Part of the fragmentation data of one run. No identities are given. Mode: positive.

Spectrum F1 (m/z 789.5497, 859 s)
{"peak_list": [[504.3445, 100], [478.3264, 85], [789.5485, 65], [505.3489, 54], [577.5199, 37], [479.3282, 30], [506.3483, 19], [497.2266, 12], [562.2514, 12], [783.5576, 11], [731.4911, 10], [759.5253, 10], [86.0960, 9], [761.5765, 9], [660.9169, 9], [525.2530, 8], [782.5613, 8], [104.1054, 7], [560.2519, 7], [578.5187, 7], [496.2339, 6], [501.2906, 6]]}

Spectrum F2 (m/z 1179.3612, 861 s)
{"peak_list": [[782.5670, 100], [816.5871, 69], [817.5930, 24], [783.5659, 12], [723.4933, 9], [1179.3514, 6], [781.6224, 6], [790.5589, 3], [818.5923, 3], [577.5161, 3], [876.8204, 2], [779.5880, 2], [792.5860, 2], [758.5250, 2], [791.5754, 2]]}

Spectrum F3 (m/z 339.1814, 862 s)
{"peak_list": [[156.9771, 100], [185.0090, 96], [170.9944, 94], [211.0233, 48], [155.0266, 43], [225.0382, 41], [293.0999, 40], [199.0228, 33], [335.1463, 31], [209.0756, 30], [154.9892, 27], [98.9706, 25], [279.0840, 22], [179.0373, 22], [251.0706, 18], [241.0668, 18], [195.0667, 18], [167.0322, 17], [171.0314, 17], [153.0194, 15], [84.0867, 13], [239.0545, 9]]}

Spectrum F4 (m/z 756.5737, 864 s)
{"peak_list": [[184.0728, 100], [697.5312, 4], [86.0970, 3], [60.0813, 3]]}

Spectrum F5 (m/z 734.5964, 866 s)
{"peak_list": [[184.0730, 100], [185.0752, 11], [86.0947, 2]]}

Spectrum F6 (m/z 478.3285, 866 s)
{"peak_list": [[478.3242, 100], [442.3613, 17], [414.7990, 10], [419.2518, 8], [437.7419, 5], [165.8562, 5], [446.7667, 4]]}

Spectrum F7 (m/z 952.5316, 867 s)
{"peak_list": [[325.0004, 100], [952.5306, 84], [326.0016, 39], [832.5754, 9], [526.3246, 7], [281.0069, 7], [906.5050, 6], [507.3592, 4], [619.2978, 4], [527.3234, 4], [282.0124, 4], [280.0081, 4], [717.3706, 3], [620.3008, 3], [597.2448, 3], [809.5905, 3], [327.0074, 3], [857.5852, 2], [278.9942, 2], [907.4977, 2], [877.5748, 2]]}

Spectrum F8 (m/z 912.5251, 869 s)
{"peak_list": [[912.5209, 100], [285.9958, 11], [506.3625, 10], [526.3293, 8], [877.7252, 7], [86.0950, 5], [242.0079, 5], [528.3311, 4], [890.0023, 4], [562.2786, 4], [833.5815, 3], [649.5167, 3], [122.9708, 3], [217.0464, 2], [866.5330, 2], [868.5400, 2], [809.4432, 2], [865.4927, 2], [770.4372, 1], [866.4965, 1], [448.2834, 1], [181.0502, 1]]}

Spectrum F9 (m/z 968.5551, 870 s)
{"peak_list": [[832.5779, 100], [900.5746, 15], [833.5948, 13], [968.5407, 12], [356.8799, 7], [773.5106, 5], [810.5681, 4], [901.5850, 4], [764.9270, 4], [283.1637, 3], [280.8919, 2]]}

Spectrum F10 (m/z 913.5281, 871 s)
{"peak_list": [[913.5279, 100], [619.2883, 37], [809.5766, 13], [808.5726, 13], [507.3616, 12], [629.2487, 10], [225.0377, 10], [878.7307, 9], [620.3037, 8], [849.4249, 7], [835.5613, 7], [869.5495, 7], [642.2938, 7], [882.5207, 6], [774.5066, 6], [506.3520, 5], [869.5165, 5], [882.5682, 5], [454.3730, 4], [867.5062, 4], [833.5750, 4], [605.5363, 3]]}

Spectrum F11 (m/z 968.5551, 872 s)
{"peak_list": [[832.5788, 100], [959.4935, 80], [106.0389, 39], [650.7573, 39], [833.5840, 29], [900.5510, 28], [811.6091, 18], [629.2337, 18], [634.3384, 16], [249.9871, 15], [899.9055, 15], [923.7675, 10], [968.5463, 9], [876.5638, 9], [933.7228, 8], [253.1162, 8], [833.3521, 7], [842.5985, 7], [959.6175, 5], [634.3608, 4], [834.1554, 4], [808.5820, 3]]}

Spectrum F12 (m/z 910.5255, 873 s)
{"peak_list": [[808.5752, 100], [910.5183, 92], [325.0009, 71], [289.2191, 50], [810.5823, 47], [876.6229, 44], [361.2637, 36], [842.5875, 27], [605.5418, 26], [877.5712, 23], [876.5795, 19], [618.5964, 18], [809.5613, 12], [728.7218, 12], [833.5846, 10], [894.9657, 6], [526.3148, 5], [325.0743, 3], [809.6044, 3]]}

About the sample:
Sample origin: Homo sapiens
MS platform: 6545 Q-TOF LC/MS
Method: reversed-phase LC
Dose: 5 uL injection
Data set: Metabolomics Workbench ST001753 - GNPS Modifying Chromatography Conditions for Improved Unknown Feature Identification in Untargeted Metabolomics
